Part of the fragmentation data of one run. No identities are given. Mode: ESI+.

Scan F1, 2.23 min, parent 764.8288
strong (>30%): 391.9102 393.9081 395.9061
medium (5-30%): 392.9130 394.9112
weak (<5%): 280.9652 282.9630 341.8981 396.9094

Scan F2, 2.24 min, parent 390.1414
strong (>30%): 215.9600 216.9675 243.9550 294.8785 297.0983 339.8998 341.8981 390.1406
medium (5-30%): 213.9620 296.8764

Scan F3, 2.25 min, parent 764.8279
strong (>30%): 391.9098 393.9079 395.9061
medium (5-30%): 394.9110
weak (<5%): 280.9655 282.9631 341.8981 392.9141 396.9091

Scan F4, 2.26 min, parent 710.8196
strong (>30%): 241.9567 243.9547 294.8782 337.9017 339.8996 341.8978
medium (5-30%): 214.9697 216.9678 292.8804 296.8764

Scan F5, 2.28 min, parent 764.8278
strong (>30%): 391.9102 393.9082 395.9063
medium (5-30%): 394.9117
weak (<5%): 280.9656 282.9637 339.8998 392.9141 396.9099

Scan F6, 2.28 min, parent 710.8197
strong (>30%): 241.9570 243.9550 294.8785 337.9019 339.8999 341.8980
medium (5-30%): 214.9698 216.9679 292.8805 296.8764

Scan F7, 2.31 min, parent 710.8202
strong (>30%): 241.9573 243.9553 294.8787 337.9023 339.9001 341.8985
medium (5-30%): 214.9700 216.9683 292.8807 296.8770

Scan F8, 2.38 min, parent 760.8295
strong (>30%): 391.9102 393.9080
medium (5-30%): 337.9022 339.9001 341.8979 392.9130 394.9115 395.9063
weak (<5%): 243.9554 280.9661

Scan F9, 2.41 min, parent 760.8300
strong (>30%): 391.9102 393.9080
medium (5-30%): 337.9025 339.8999 341.8983 392.9140 394.9119 395.9063
weak (<5%): 243.9551 280.9653

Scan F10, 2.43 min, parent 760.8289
strong (>30%): 391.9103 393.9083
medium (5-30%): 280.9651 339.9007 341.8982 392.9138 394.9117 395.9067
weak (<5%): 241.9569 337.9030

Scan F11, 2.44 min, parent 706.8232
strong (>30%): 214.9698 241.9566 243.9547 292.8802 294.8780 337.9015 339.8995
medium (5-30%): 213.9620 216.9676 341.8977

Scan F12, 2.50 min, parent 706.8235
strong (>30%): 214.9697 241.9568 243.9548 292.8801 294.8781 337.9016 339.8995
medium (5-30%): 213.9621 216.9679 341.8976

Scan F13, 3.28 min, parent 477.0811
strong (>30%): 443.0559 445.0543 475.0822 477.0801
medium (5-30%): 209.1027 241.1290 402.0489 444.0593 446.0568
weak (<5%): 400.0498

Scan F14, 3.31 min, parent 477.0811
strong (>30%): 443.0556 445.0536 475.0821 477.0801
medium (5-30%): 209.1032 241.1293 400.0493 402.0481 444.0589 446.0566

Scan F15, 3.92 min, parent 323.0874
strong (>30%): 212.9780 214.9761 291.8963 293.8943
medium (5-30%): 133.0523 134.0597 211.9702 213.9804 292.9000
weak (<5%): 185.9673

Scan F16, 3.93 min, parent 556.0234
strong (>30%): 496.9857 554.0245 556.0227
medium (5-30%): 167.0930 291.1451 462.9615 464.9592 466.9583 494.9876 498.9832

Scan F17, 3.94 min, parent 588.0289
strong (>30%): 95.0605 588.0283
medium (5-30%): 96.0636 293.8951 586.0294
weak (<5%): 167.0929 291.8962

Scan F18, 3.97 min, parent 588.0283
strong (>30%): 95.0605 588.0273
medium (5-30%): 167.0925 293.8954 586.0294

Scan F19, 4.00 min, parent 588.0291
strong (>30%): 95.0603 588.0274
medium (5-30%): 586.0287
weak (<5%): 96.0641

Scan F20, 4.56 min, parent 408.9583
strong (>30%): 406.9591 408.9572
medium (5-30%): 72.0807
weak (<5%): 73.0840 110.0711 167.0925 214.9762 362.9699 364.9674 366.9657

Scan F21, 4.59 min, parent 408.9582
strong (>30%): 72.0807 406.9585 408.9566
weak (<5%): 73.0842 110.0712 167.0924 264.8678 362.9690 364.9669 366.9643

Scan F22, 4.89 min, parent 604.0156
strong (>30%): 462.9859 464.9838 466.9819
medium (5-30%): 167.0925 463.9892 465.9870 467.9859 602.0164 604.0144
weak (<5%): 141.1132

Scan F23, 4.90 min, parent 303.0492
strong (>30%): 124.0899 167.0967
medium (5-30%): 95.0630 96.0580 102.0577 110.0740 140.0409 141.1167 168.0994
weak (<5%): 125.0923

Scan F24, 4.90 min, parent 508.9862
strong (>30%): 124.0899
medium (5-30%): 96.0582 110.0739 141.1170 151.1013 167.0969 211.1242 294.8862 490.9877 507.0002

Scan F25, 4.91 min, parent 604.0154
strong (>30%): 462.9976 464.9957 466.9940
medium (5-30%): 167.0970 464.0008 465.9990 467.9967 602.0312
weak (<5%): 110.0737

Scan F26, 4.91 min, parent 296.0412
strong (>30%): 124.0899 167.0967
medium (5-30%): 84.0829 96.0582 102.0576 110.0740 120.0836 141.1168 154.1377 289.0202

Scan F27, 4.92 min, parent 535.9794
strong (>30%): 122.0744 138.0695 181.0763 503.9639 505.9620 534.0181
medium (5-30%): 110.0740 197.1082 352.9769 516.0078

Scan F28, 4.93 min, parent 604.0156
strong (>30%): 462.9984 464.9965 466.9947
medium (5-30%): 167.0970 464.0016 465.9997 467.9977 602.0323
weak (<5%): 110.0743

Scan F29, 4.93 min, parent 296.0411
strong (>30%): 110.0740 124.0899 167.0969
medium (5-30%): 96.0581 102.0577 120.0837 141.1173 154.1378 197.9727 289.0206

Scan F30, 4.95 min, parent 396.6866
strong (>30%): 110.0742 167.0970
medium (5-30%): 98.0742 102.0578 124.0902 127.1013 168.1002 394.0583 394.9522 395.0573

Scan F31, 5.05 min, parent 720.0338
strong (>30%): 395.1537 720.0301
medium (5-30%): 363.1277 364.1301 396.1570 718.0319
weak (<5%): 167.0916 397.1587 703.0051

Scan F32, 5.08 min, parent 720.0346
strong (>30%): 363.1273 395.1531 720.0288
medium (5-30%): 364.1294 396.1563 718.0309
weak (<5%): 167.0918 377.1429 409.9526 688.0039

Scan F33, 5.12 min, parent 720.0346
strong (>30%): 363.1284 395.1544 720.0305
medium (5-30%): 110.0713 167.0918 364.1317 396.1571 688.0051 718.0323
weak (<5%): 717.8020

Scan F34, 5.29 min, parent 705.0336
strong (>30%): 348.1312 366.1416 703.0367 705.0347
medium (5-30%): 167.0927 296.1121 305.1248 309.1202 322.1517 340.1622

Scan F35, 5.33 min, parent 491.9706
strong (>30%): 110.0714 167.0929 491.9709
medium (5-30%): 98.0716 111.0743 124.0871 153.0773 489.9731
weak (<5%): 109.0636 127.0981

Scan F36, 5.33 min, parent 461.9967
strong (>30%): 167.0929
medium (5-30%): 96.0560 124.0871 141.1137 168.0956 459.9988 461.9967
weak (<5%): 110.0715

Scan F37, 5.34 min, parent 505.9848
strong (>30%): 110.0715 124.0872 167.0931 503.9881 505.9862
medium (5-30%): 96.0560 97.0640 122.0715 141.1141 444.9345

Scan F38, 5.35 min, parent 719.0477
strong (>30%): 311.1120 348.1313 355.1622 363.1312 380.1573 381.1412 395.1575 717.0506 719.0472
medium (5-30%): 324.1199

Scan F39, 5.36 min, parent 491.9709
strong (>30%): 110.0720 167.0937 491.9730
medium (5-30%): 98.0720 109.0643 111.0749 124.0877 153.0780 489.9748
weak (<5%): 127.0986

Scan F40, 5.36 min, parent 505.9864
strong (>30%): 124.0875 167.0936 503.9905 505.9886
medium (5-30%): 96.0562 97.0639 110.0719 122.0720 141.1143 294.8804

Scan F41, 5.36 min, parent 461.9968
strong (>30%): 124.0877 167.0935
medium (5-30%): 96.0562 110.0718 141.1144 168.0963 460.0003 461.9986
weak (<5%): 125.0902 140.1188

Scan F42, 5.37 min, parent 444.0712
strong (>30%): 124.0876 167.0937 442.0743 444.0729
medium (5-30%): 96.0561 110.0722 141.1143 230.9664 232.9646 380.9479

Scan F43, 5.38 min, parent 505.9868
strong (>30%): 96.0563 110.0720 124.0879 141.1143 167.0937 503.9906 505.9896
medium (5-30%): 97.0640 122.0721 294.8809

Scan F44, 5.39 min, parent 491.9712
strong (>30%): 110.0720 491.9730
medium (5-30%): 98.0720 111.0749 124.0877 153.0780 167.0938 489.9750
weak (<5%): 109.0641 127.0986

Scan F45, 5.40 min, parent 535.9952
strong (>30%): 122.0719 503.9730
medium (5-30%): 80.0501 110.0720 123.0751 138.0670 501.9749 504.9756 505.9710 535.9953

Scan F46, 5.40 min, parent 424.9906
strong (>30%): 422.9944 424.9920
medium (5-30%): 72.0815 96.0567 110.0720 124.0879 167.0935
weak (<5%): 122.0720 181.1092 344.1376

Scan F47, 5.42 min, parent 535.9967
strong (>30%): 122.0716 503.9716
medium (5-30%): 80.0499 110.0716 123.0747 501.9735 504.9740 505.9698
weak (<5%): 502.9766 535.9965

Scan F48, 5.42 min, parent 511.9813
strong (>30%): 124.0872 508.9881
medium (5-30%): 96.0560 97.0619 110.0717 125.0902 141.1139 167.0932 168.0959 509.9886

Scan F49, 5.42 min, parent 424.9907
strong (>30%): 422.9923 424.9908
medium (5-30%): 72.0811 96.0565 110.0717 124.0875 167.0930 181.1103

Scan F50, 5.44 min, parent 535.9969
strong (>30%): 122.0718 503.9720
medium (5-30%): 80.0500 110.0719 123.0749 501.9741 504.9749 505.9700
weak (<5%): 502.9763 535.9969

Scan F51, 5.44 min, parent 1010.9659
strong (>30%): 503.9901 505.9880 507.9863
medium (5-30%): 122.0718 124.0873 141.1140 167.0934 504.9931 506.9907 508.9891

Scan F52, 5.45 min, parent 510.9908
strong (>30%): 124.0874 167.0934 507.9871 508.9890
medium (5-30%): 96.0561 97.0634 110.0717 125.0904 141.1140 296.8780

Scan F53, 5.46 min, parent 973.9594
strong (>30%): 503.9898 505.9880 507.9863
medium (5-30%): 122.0718 124.0875 141.1141 167.0932 504.9930 506.9911 508.9887

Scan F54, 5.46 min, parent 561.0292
strong (>30%): 167.0932
medium (5-30%): 124.0873 141.1140 168.0961 559.0319 561.0302
weak (<5%): 96.0559 110.0724 136.0870

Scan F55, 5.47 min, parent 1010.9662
strong (>30%): 503.9902 505.9880 507.9863
medium (5-30%): 122.0722 124.0876 141.1142 167.0937 504.9929 506.9915 508.9900

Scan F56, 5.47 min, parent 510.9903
strong (>30%): 124.0873 167.0932 507.9865 508.9884
medium (5-30%): 96.0560 97.0634 110.0717 125.0902 141.1139 296.8777

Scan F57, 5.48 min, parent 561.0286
strong (>30%): 167.0934
medium (5-30%): 110.0719 124.0876 141.1143 168.0962 559.0333 561.0301
weak (<5%): 96.0561 122.0710

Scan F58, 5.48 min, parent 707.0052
strong (>30%): 367.1266 707.0077
medium (5-30%): 167.0935 297.0970 310.1046 341.1465 349.1161 368.1294 704.0242 705.0122

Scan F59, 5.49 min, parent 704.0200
strong (>30%): 367.1273
medium (5-30%): 167.0938 310.1046 341.1471 349.1161 363.1317 364.1302 368.1292 702.0275 704.0231

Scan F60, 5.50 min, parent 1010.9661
strong (>30%): 503.9901 505.9883 507.9866
medium (5-30%): 122.0718 124.0876 141.1143 167.0935 504.9934 506.9915 508.9907

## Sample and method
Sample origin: Suberea (sponge)
Setting: Solomon Islands
Method: C18 reversed phase, positive ESI, Bruker ImpactII Qq-TOF
Extract: dichloromethane-methanol (1:1)
Material: frozen sponge tissue
Study: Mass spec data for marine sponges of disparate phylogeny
